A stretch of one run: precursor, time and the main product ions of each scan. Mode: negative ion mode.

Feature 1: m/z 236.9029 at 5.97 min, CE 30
```
  78.9590 50
  116.9286 40
  138.9786 3
  158.9245 2
  202.0788 22
  203.0860 12
  217.9028 4
  218.8923 13
  218.9457 4
  236.9026 100
```

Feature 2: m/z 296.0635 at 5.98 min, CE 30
```
  128.0355 5
  143.0464 5
  197.0940 5
  201.0701 8
  202.0551 6
  202.0788 100
  202.1022 6
  203.0858 49
  260.9046 6
  278.8698 14
```

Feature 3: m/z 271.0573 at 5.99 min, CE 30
```
  74.0246 4
  99.0570 8
  112.0407 4
  128.0358 12
  143.0463 30
  165.0672 7
  201.0713 9
  202.0788 100
  203.0856 47
  225.0524 4
```

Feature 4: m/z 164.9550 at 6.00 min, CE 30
```
  72.9845 1
  93.1203 1
  98.9632 20
  115.0634 1
  121.0295 16
  147.0457 1
  149.0096 4
  164.9549 100
```

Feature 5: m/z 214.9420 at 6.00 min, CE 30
```
  78.9590 46
  81.9919 3
  96.9697 6
  126.0559 15
  140.0112 5
  197.0939 4
  201.0708 9
  202.0552 6
  202.0788 100
  203.0863 52
```

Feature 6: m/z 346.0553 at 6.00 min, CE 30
```
  78.9592 8
  96.9697 5
  102.9113 3
  111.0268 3
  127.0763 3
  201.0702 4
  202.0788 100
  202.1022 5
  203.0862 55
  224.8972 3
```

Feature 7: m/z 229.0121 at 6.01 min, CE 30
```
  61.8997 3
  78.9591 13
  96.9697 20
  138.9802 3
  156.9367 3
  201.0699 9
  202.0551 6
  202.0788 100
  203.0860 43
```

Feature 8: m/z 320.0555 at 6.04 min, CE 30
```
  78.9591 17
  96.9699 9
  113.0609 4
  119.0165 4
  128.0358 8
  143.0467 5
  201.0713 8
  202.0788 100
  202.1022 6
  203.0864 46
```

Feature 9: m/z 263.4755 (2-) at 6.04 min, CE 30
```
  78.9591 18
  134.0473 100
  135.0519 4
  202.0788 8
  203.0861 5
  260.8612 11
  278.8719 42
  279.8724 5
  392.9032 11
  410.9139 3
```

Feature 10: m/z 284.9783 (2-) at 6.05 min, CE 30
```
  78.9590 36
  134.0472 100
  202.0788 17
  203.0861 9
  260.8609 7
  278.8717 32
  392.9029 24
  410.9134 11
  447.9920 6
  466.0024 8
```

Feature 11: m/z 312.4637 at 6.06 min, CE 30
```
  78.9591 100
  96.9696 55
  134.0473 40
  198.9062 6
  202.0788 79
  203.0862 40
  260.8621 7
  276.8694 27
  278.8718 30
  294.8805 58
```

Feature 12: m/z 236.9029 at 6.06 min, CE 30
```
  78.9591 36
  116.9287 12
  138.9802 1
  156.9365 1
  202.0788 10
  203.0860 5
  217.9028 1
  218.8918 11
  236.9028 100
```

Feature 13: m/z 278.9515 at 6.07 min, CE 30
```
  78.9591 47
  94.9807 8
  96.9697 63
  134.0475 18
  201.0706 8
  202.0788 100
  203.0869 47
  260.8621 7
  260.9042 5
  260.9400 8
```

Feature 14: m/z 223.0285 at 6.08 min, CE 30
```
  58.9541 2
  78.9590 7
  106.8447 2
  126.0558 7
  136.9317 4
  201.0719 5
  202.0788 81
  203.0860 42
  223.0282 100
```

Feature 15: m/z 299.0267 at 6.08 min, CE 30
```
  78.9590 4
  166.9281 3
  201.0719 7
  202.0788 100
  203.0862 45
  217.9877 3
  280.8644 3
  282.9948 30
  299.0265 37
```

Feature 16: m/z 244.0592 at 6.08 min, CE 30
```
  60.9931 70
  78.9590 89
  95.9618 20
  96.9696 100
  122.9854 28
  123.9933 38
  167.0355 18
  201.0708 5
  202.0788 76
  203.0865 34
```

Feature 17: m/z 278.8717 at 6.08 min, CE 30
```
  78.9590 33
  94.9807 20
  96.9697 100
  134.0471 12
  168.0433 6
  201.0709 5
  202.0788 58
  203.0864 27
  229.8589 3
  278.8712 8
```

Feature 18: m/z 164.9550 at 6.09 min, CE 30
```
  78.9590 3
  98.9633 22
  106.0679 1
  121.0297 12
  147.0452 2
  149.0095 3
  164.9550 100
```

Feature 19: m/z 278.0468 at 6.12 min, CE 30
```
  76.9703 4
  78.9590 45
  94.9806 100
  96.9696 11
  134.0477 5
  168.0429 39
  201.0706 6
  202.0552 4
  202.0788 84
  203.0863 40
```

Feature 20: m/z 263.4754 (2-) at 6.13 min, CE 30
```
  78.9590 17
  134.0472 100
  135.0502 3
  202.0788 12
  203.0863 7
  260.8612 11
  278.8716 41
  279.8727 5
  280.8699 4
  392.9031 10
```

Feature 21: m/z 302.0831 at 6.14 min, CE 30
```
  78.9590 30
  110.9852 4
  119.0169 76
  168.0432 33
  198.9046 5
  201.0703 10
  202.0788 100
  203.0862 53
  260.9427 3
  284.0345 5
```

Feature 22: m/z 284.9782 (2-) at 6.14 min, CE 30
```
  78.9590 41
  134.0471 100
  201.0698 5
  202.0788 62
  203.0863 29
  260.8610 7
  278.8711 26
  392.9019 24
  410.9142 11
  466.0015 7
```

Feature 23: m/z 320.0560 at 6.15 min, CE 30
```
  74.0252 5
  105.9968 5
  128.0357 11
  143.0469 6
  175.0184 5
  179.0457 6
  201.0717 7
  202.0788 100
  203.0864 46
  225.0519 10
```

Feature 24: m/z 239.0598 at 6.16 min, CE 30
```
  78.9592 5
  91.0222 6
  96.9693 3
  201.0710 6
  202.0788 73
  203.0862 37
  223.0283 100
  223.0564 3
  224.0292 9
```

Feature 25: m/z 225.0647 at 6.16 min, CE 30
```
  78.9591 70
  96.9699 13
  122.9854 16
  126.0563 12
  155.0065 4
  168.0432 34
  201.0706 10
  202.0788 100
  202.1023 6
  203.0866 48
```

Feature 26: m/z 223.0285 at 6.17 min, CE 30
```
  78.9591 9
  96.9698 3
  126.0555 7
  201.0712 4
  202.0788 71
  203.0861 36
  223.0283 100
```

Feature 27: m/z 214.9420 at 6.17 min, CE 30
```
  78.9591 60
  96.9698 7
  126.0560 12
  140.0121 11
  201.0711 9
  202.0788 100
  202.1022 6
  203.0864 42
```

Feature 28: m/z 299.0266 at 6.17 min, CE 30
```
  56.8901 3
  78.9593 4
  148.1314 3
  201.0709 11
  202.0788 100
  203.0859 42
  282.9948 31
  283.9958 4
  299.0266 35
```

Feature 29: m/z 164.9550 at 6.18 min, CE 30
```
  75.0086 1
  78.9590 2
  96.9694 1
  98.9633 18
  121.0295 17
  147.0446 1
  149.0100 3
  164.9550 100
```

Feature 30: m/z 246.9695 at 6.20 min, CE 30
```
  78.9590 92
  96.9699 5
  134.0475 9
  174.9473 4
  198.9061 3
  201.0714 10
  202.0788 100
  202.1022 4
  203.0865 44
  240.9161 25
```

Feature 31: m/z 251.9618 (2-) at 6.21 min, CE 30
```
  78.9590 20
  111.0200 100
  202.0788 8
  234.9135 8
  260.8611 5
  278.8716 58
  279.8726 7
  280.8699 5
  392.9026 11
  410.9125 5
```

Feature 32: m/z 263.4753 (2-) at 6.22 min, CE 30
```
  78.9591 21
  134.0472 100
  201.0709 4
  202.0788 51
  203.0866 23
  260.8609 13
  278.8717 38
  279.8724 5
  280.8712 4
  392.9031 9
```

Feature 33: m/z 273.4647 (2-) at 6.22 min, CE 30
```
  78.9590 38
  111.0199 100
  116.9284 10
  177.9027 6
  202.0788 35
  203.0861 14
  260.8607 8
  278.8715 41
  392.9033 26
  410.9131 13
```

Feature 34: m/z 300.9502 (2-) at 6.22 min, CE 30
```
  78.9590 79
  96.9697 36
  111.0200 35
  202.0788 100
  203.0862 42
  278.8716 30
  296.8816 8
  392.9036 13
  486.9205 10
  504.9317 20
```

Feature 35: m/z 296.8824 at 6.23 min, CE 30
```
  78.9590 17
  80.9654 4
  96.9697 5
  201.0707 10
  202.0788 100
  202.1020 5
  203.0865 56
  260.8648 14
  260.9003 14
  278.8721 72
```

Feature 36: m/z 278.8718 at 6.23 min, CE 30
```
  78.9590 20
  94.9808 10
  96.9696 47
  201.0715 7
  202.0788 100
  203.0862 50
  260.8608 9
  260.9031 5
  260.9389 7
  278.8711 34
```

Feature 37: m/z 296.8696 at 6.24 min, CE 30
```
  78.9591 17
  96.9698 4
  138.9800 3
  201.0722 5
  202.0788 100
  203.0865 49
  260.8618 14
  260.9033 17
  278.8706 74
  296.8702 38
```

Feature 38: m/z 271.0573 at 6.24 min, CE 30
```
  78.9590 18
  96.9696 7
  134.0472 10
  143.0466 5
  165.0668 5
  201.0706 7
  202.0553 5
  202.0788 100
  203.0863 51
  225.0531 4
```

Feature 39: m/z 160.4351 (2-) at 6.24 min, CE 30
```
  66.0099 8
  78.9592 17
  118.0160 5
  133.0269 27
  145.0267 5
  201.0707 9
  202.0788 100
  203.0860 45
  223.9009 6
  241.9117 5
```

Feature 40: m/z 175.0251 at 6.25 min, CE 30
```
  78.9590 100
  156.9268 3
```

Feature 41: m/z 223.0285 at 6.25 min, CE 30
```
  59.9930 2
  78.9591 9
  92.1023 2
  126.0562 8
  177.9923 3
  201.0712 6
  202.0788 83
  203.0864 43
  223.0285 100
```

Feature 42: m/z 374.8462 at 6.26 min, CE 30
```
  78.9590 35
  96.9696 5
  158.9259 5
  176.9352 5
  201.0712 10
  202.0788 100
  203.0860 47
  276.8697 4
  356.8376 10
  374.8461 68
```

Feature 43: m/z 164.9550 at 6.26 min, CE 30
```
  78.9590 2
  98.9633 20
  121.0295 16
  136.1418 1
  147.0456 1
  149.0098 3
  164.9549 100
```

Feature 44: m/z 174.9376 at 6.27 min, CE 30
```
  78.9591 100
```

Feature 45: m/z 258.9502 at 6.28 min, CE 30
```
  52.0103 3
  78.9590 64
  96.9695 15
  201.0707 10
  202.0555 6
  202.0788 100
  203.0860 54
  240.8609 4
  240.9393 6
  258.9501 95
```

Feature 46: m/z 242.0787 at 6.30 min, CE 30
```
  78.9591 22
  96.9698 8
  126.0559 6
  198.1139 10
  201.0705 9
  202.0788 100
  202.1021 6
  203.0865 50
  223.9017 15
  225.0273 8
```

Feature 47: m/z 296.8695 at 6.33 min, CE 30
```
  78.9591 16
  138.9801 7
  201.0714 7
  202.0788 66
  203.0862 33
  260.8616 12
  260.9023 28
  277.8687 8
  278.8654 100
  296.8699 93
```

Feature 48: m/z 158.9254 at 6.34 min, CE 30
```
  51.0733 10
  78.9590 71
  110.1231 10
  119.0175 10
  129.0562 16
  133.0270 24
  158.9254 100
```

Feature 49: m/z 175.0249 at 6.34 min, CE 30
```
  78.9590 100
```

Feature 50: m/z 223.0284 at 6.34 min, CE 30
```
  78.9590 8
  80.9646 2
  111.0197 3
  126.0562 8
  177.9908 2
  201.0720 5
  202.0551 4
  202.0788 70
  203.0865 33
  223.0283 100
```

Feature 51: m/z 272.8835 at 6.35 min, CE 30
```
  78.9591 10
  110.0360 4
  111.0201 6
  116.9286 100
  117.9287 5
  177.9032 14
  192.0085 4
  202.0788 5
  254.8716 9
  272.8837 20
```

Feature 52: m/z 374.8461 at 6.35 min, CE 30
```
  78.9590 54
  96.9695 9
  158.9251 8
  176.9355 7
  202.0553 3
  202.0788 59
  203.0864 26
  276.8702 6
  356.8352 14
  374.8464 100
```

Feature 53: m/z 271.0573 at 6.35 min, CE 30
```
  78.9592 13
  96.9698 7
  114.9340 15
  143.0461 5
  165.0673 5
  198.9057 8
  201.0711 6
  202.0788 100
  203.0868 40
  225.0525 5
```

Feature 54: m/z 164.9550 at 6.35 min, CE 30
```
  78.9592 2
  98.9633 20
  99.8825 1
  121.0297 21
  137.9409 3
  149.0098 4
  164.9551 100
```

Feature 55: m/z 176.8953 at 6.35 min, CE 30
```
  78.9590 100
  80.9632 5
  158.9251 17
  176.8954 4
```

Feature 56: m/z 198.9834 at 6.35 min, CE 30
```
  72.0090 19
  78.9591 100
  96.9698 14
  125.0162 9
  137.0164 7
  162.0569 5
  179.9850 4
  181.0063 26
  182.0100 5
  183.0030 8
```

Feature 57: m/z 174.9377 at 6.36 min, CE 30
```
  78.9590 100
```

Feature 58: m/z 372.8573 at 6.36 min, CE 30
```
  78.9591 64
  96.9695 21
  111.0085 15
  136.9645 21
  158.9253 35
  176.9362 33
  202.0788 100
  203.0867 43
  336.8637 14
  372.8576 59
```

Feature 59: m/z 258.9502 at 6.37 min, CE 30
```
  78.9590 64
  96.9697 11
  160.0077 3
  201.0718 6
  202.0551 3
  202.0788 87
  203.0862 44
  240.9156 12
  240.9421 5
  258.9502 100
```

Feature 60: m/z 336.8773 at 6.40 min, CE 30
```
  78.9591 25
  96.9698 12
  201.0704 11
  202.0788 100
  203.0862 48
  260.8618 12
  278.8718 39
  318.8665 51
  318.9174 54
  336.8771 25
```

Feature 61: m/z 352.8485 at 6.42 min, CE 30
```
  78.9592 7
  80.9650 15
  96.9697 7
  116.9287 39
  178.8848 7
  196.8948 17
  201.0712 9
  202.0788 100
  203.0858 43
  334.8390 34
```

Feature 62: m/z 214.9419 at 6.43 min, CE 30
```
  78.9591 100
  96.9694 8
  126.0562 8
  196.9330 6
  197.0936 2
  201.0715 6
  202.0788 61
  203.0861 34
  214.9412 10
```

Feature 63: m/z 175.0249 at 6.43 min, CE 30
```
  78.9590 100
```

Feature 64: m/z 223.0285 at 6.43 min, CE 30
```
  78.9590 7
  126.0559 8
  201.0710 8
  202.0788 97
  202.0993 2
  203.0863 47
  223.0284 100
```

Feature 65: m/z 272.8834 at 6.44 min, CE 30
```
  78.9590 9
  110.0360 5
  116.9285 100
  117.9284 6
  177.9031 9
  192.0090 3
  202.0788 38
  203.0862 19
  254.8706 8
  272.8837 20
```

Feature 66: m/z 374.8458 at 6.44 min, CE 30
```
  78.9591 60
  96.9695 9
  201.0712 7
  202.0788 90
  203.0862 42
  276.8712 7
  337.8669 2
  338.8417 3
  356.8367 13
  374.8473 100
```

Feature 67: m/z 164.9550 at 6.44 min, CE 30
```
  72.0091 1
  78.9594 1
  90.9126 1
  98.9633 17
  121.0296 20
  137.9408 2
  147.0455 1
  149.0093 3
  164.9550 100
```

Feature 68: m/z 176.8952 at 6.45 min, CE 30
```
  78.9590 100
  80.9633 4
  158.9251 15
  176.8961 5
```

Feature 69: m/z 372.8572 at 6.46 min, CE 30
```
  78.9591 100
  96.9697 20
  111.0088 22
  136.9644 20
  158.9258 19
  176.9365 19
  202.0788 86
  203.0863 49
  336.8658 14
  372.8577 100
```

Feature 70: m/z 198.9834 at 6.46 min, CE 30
```
  72.0090 15
  78.9590 100
  96.9697 10
  125.0163 6
  137.0169 6
  162.0562 3
  179.9850 5
  180.9819 5
  181.0063 20
  183.0038 6
```

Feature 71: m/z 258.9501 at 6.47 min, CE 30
```
  78.9591 63
  96.9696 8
  111.0206 2
  201.0705 4
  202.0554 4
  202.0788 61
  203.0863 25
  240.9135 3
  240.9405 8
  258.9504 100
```

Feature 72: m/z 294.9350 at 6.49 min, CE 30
```
  78.9591 21
  111.0089 13
  138.9801 17
  174.9465 8
  201.0705 7
  202.0788 59
  203.0861 28
  258.9148 9
  276.8693 100
  277.8699 11
```

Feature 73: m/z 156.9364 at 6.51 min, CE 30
```
  78.9592 72
  80.9633 20
  113.0611 44
  156.9344 100
```

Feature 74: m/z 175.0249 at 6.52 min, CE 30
```
  78.9591 100
```

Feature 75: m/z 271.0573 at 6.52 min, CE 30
```
  78.9591 13
  96.9697 7
  114.9343 20
  143.0467 6
  165.0673 4
  201.0712 9
  202.0788 100
  203.0860 52
  225.0528 4
  252.9166 5
```

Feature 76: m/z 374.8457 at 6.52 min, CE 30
```
  78.9591 67
  96.9700 12
  111.0089 3
  158.9255 3
  201.0708 10
  202.0788 98
  203.0863 45
  276.8690 4
  356.8359 12
  374.8478 100
```

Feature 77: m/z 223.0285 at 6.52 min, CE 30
```
  66.0698 2
  78.9591 7
  80.9652 2
  113.0353 2
  126.0555 8
  180.9826 2
  201.0707 7
  202.0788 66
  203.0866 32
  223.0285 100
```

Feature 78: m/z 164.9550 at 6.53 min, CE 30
```
  75.0087 2
  78.9588 2
  98.9633 19
  121.0296 18
  137.9407 3
  147.0455 1
  149.0096 3
  164.9550 100
```

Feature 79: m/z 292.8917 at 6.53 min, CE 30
```
  74.0249 5
  78.9591 6
  128.0355 3
  201.0707 14
  202.0788 100
  203.0865 55
  227.0683 4
  274.8810 51
  275.8806 5
  292.8923 10
```

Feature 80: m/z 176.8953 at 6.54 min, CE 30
```
  78.9590 100
  80.9630 5
  158.9252 9
  176.8953 7
```

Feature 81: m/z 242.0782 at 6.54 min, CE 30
```
  78.9588 13
  93.0181 6
  96.9693 11
  126.0560 5
  198.1137 5
  201.0712 9
  202.0552 5
  202.0788 100
  203.0864 51
  225.0258 4
```

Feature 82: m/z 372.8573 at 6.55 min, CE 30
```
  78.9591 88
  96.9697 22
  111.0088 14
  201.0707 10
  202.0788 100
  203.0865 50
  234.9143 12
  318.9175 8
  336.8628 7
  372.8578 90
```

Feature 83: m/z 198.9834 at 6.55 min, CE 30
```
  72.0091 15
  78.9590 100
  96.9694 13
  125.0162 7
  137.0164 6
  179.9848 6
  180.9816 6
  181.0065 22
  183.0033 5
  198.9858 4
```

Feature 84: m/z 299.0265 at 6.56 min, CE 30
```
  78.9591 13
  158.9250 12
  201.0712 8
  202.0788 100
  202.1022 5
  203.0862 53
  218.9461 5
  280.8674 7
  282.9952 34
  299.0264 43
```

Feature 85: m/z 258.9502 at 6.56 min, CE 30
```
  78.9591 57
  96.9698 5
  127.0512 2
  201.0708 5
  202.0552 3
  202.0788 59
  202.1024 3
  203.0862 32
  240.9395 7
  258.9502 100
```

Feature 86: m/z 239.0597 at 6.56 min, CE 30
```
  78.9592 10
  91.0223 5
  96.9697 4
  116.9286 5
  117.9289 4
  201.0713 7
  202.0788 70
  203.0860 36
  223.0282 100
  224.0293 12
```

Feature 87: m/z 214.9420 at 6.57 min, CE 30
```
  78.9591 100
  96.9697 11
  126.0563 9
  196.9330 4
  197.0938 4
  201.0706 8
  202.0788 90
  202.1022 4
  203.0863 44
  214.9417 11
```

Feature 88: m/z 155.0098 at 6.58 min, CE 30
```
  78.9590 100
  96.9697 14
```

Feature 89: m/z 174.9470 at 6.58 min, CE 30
```
  78.9590 100
  174.9471 9
```

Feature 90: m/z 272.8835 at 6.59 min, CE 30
```
  78.9591 4
  110.0360 3
  116.9286 100
  117.9284 5
  177.9031 7
  201.0724 4
  202.0788 33
  203.0863 16
  254.8718 8
  272.8834 22
```

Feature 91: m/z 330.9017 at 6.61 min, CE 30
```
  57.9756 9
  78.9590 16
  96.9696 75
  201.0717 7
  202.0788 82
  203.0859 41
  234.9141 7
  276.8712 21
  294.8808 100
  295.8807 10
```

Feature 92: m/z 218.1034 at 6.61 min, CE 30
```
  56.0324 3
  78.9590 26
  201.0711 7
  202.0788 100
  203.0862 47
```

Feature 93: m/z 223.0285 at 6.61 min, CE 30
```
  50.0266 2
  55.0168 2
  78.9589 5
  96.9692 2
  113.0356 3
  126.0565 5
  201.0707 7
  202.0788 72
  203.0870 33
  223.0285 100
```

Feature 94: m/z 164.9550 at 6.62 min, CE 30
```
  41.9985 1
  75.0086 1
  97.9691 1
  98.9633 18
  121.0296 18
  124.1076 1
  137.9402 2
  149.0098 3
  164.9549 100
```

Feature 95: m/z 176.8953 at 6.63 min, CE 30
```
  78.9590 100
  80.9631 5
  158.9253 10
  176.8954 6
```

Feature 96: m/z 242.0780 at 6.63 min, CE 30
```
  78.9592 16
  93.0178 7
  96.9698 13
  126.0564 6
  198.1143 11
  201.0717 12
  202.0788 100
  202.1022 6
  203.0866 50
  225.0265 12
```

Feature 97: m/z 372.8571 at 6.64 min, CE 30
```
  78.9590 92
  96.9695 27
  111.0086 13
  138.9806 7
  201.0709 6
  202.0788 96
  203.0862 47
  234.9133 13
  318.9170 7
  372.8575 100
```

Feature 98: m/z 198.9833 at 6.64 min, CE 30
```
  72.0090 15
  78.9590 100
  96.9698 12
  125.0165 7
  137.0160 6
  162.0571 4
  179.9845 6
  180.9815 6
  181.0063 20
  183.0032 6
```

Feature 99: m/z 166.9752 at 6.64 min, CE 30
```
  41.9986 7
  68.9959 18
  73.1012 7
  76.9700 8
  78.9590 100
  94.9811 8
  122.9853 27
  148.9733 47
  149.0107 14
  166.9764 43
```

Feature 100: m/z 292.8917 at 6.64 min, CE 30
```
  78.9593 9
  96.9600 5
  201.0713 11
  202.0788 100
  203.0865 43
  229.0840 4
  274.8808 91
  274.9164 5
  275.8808 10
  292.8923 13
```

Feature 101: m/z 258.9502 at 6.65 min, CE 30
```
  60.9827 1
  78.9590 53
  96.9697 5
  160.0081 2
  201.0709 6
  202.0788 52
  203.0868 25
  240.9129 2
  240.9384 8
  258.9501 100
```

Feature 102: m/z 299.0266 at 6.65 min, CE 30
```
  78.9591 15
  158.9256 12
  201.0711 10
  202.0788 100
  203.0865 51
  280.8660 11
  280.9325 5
  282.9956 40
  283.9973 4
  299.0264 53
```

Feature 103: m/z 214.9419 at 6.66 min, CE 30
```
  78.9590 100
  96.9695 13
  126.0558 12
  140.0119 4
  196.9312 7
  197.0927 4
  201.0699 5
  202.0788 75
  203.0862 37
  214.9434 7
```

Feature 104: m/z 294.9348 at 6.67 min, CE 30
```
  78.9590 19
  111.0091 8
  138.9799 13
  174.9467 12
  201.0708 6
  202.0788 54
  203.0861 26
  258.9141 10
  276.8698 100
  277.8708 10
```

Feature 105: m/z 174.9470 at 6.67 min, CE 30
```
  78.9590 100
  155.9469 2
  174.9470 10
```

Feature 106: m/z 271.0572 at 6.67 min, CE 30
```
  78.9591 7
  96.9698 9
  114.9341 21
  143.0463 7
  165.0669 4
  181.0627 3
  201.0704 10
  202.0788 100
  203.0866 52
  225.0522 3
```

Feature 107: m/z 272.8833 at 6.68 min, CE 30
```
  78.9589 4
  116.9286 100
  117.9289 5
  143.0464 3
  177.9037 6
  201.0712 2
  202.0788 29
  203.0865 12
  254.8722 7
  272.8839 20
```

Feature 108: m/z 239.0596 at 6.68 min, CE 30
```
  78.9593 9
  91.0222 6
  96.9695 5
  116.9287 6
  117.9289 5
  201.0710 7
  202.0788 65
  203.0860 32
  223.0284 100
  224.0288 11
```

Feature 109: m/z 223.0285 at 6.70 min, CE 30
```
  53.0125 2
  78.9592 6
  126.0561 8
  198.8020 2
  201.0707 6
  202.0788 76
  203.0861 38
  223.0284 100
```

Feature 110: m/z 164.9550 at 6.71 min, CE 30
```
  66.0093 1
  75.0086 2
  78.9594 1
  97.9693 1
  98.9632 20
  121.0296 21
  137.9405 3
  149.0102 3
  157.7985 1
  164.9549 100
```

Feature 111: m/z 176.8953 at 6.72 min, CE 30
```
  78.9590 100
  80.9634 6
  158.9252 8
  176.8961 6
```

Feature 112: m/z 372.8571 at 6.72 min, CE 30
```
  78.9591 75
  96.9697 17
  111.0087 10
  138.9802 7
  201.0705 9
  202.0788 100
  203.0861 45
  234.9140 8
  354.8467 8
  372.8580 85
```

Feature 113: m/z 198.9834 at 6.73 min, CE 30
```
  72.0091 15
  78.9590 100
  96.9697 12
  125.0166 8
  137.0163 7
  162.0559 3
  179.9843 7
  180.9828 7
  181.0066 24
  183.0023 7
```

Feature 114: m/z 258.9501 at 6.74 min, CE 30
```
  71.0368 1
  78.9590 53
  96.9695 5
  151.9276 1
  201.0703 4
  202.0788 47
  203.0869 23
  240.9400 7
  258.9500 100
```

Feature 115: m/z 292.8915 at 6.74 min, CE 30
```
  78.9590 6
  96.9598 3
  128.0355 3
  201.0708 6
  202.0788 100
  203.0860 44
  229.0840 3
  274.8808 97
  275.8801 13
  292.8917 20
```

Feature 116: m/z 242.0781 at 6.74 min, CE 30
```
  78.9589 15
  93.0180 8
  96.9697 8
  126.0563 6
  198.1141 10
  201.0709 11
  202.0552 6
  202.0788 100
  203.0862 46
  225.0266 7
```

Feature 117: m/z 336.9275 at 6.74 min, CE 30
```
  78.9590 24
  96.9700 9
  128.0364 7
  143.0468 8
  201.0708 8
  202.0788 100
  203.0868 48
  318.8672 9
  318.9184 55
  336.9284 12
```

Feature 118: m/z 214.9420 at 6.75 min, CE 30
```
  78.9591 100
  96.9697 19
  126.0563 13
  174.0692 3
  196.9324 4
  197.0951 4
  201.0705 8
  202.0788 98
  203.0863 54
  214.9423 9
```

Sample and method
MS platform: Thermo Orbitrap Exploris 120
Run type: pooled QC
Sample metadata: material: Tumor cells; chromatography: HILIC; ACQUITY UPLC BEH Amide (150 x 2.1 mm, 1.7 μm)
Dataset: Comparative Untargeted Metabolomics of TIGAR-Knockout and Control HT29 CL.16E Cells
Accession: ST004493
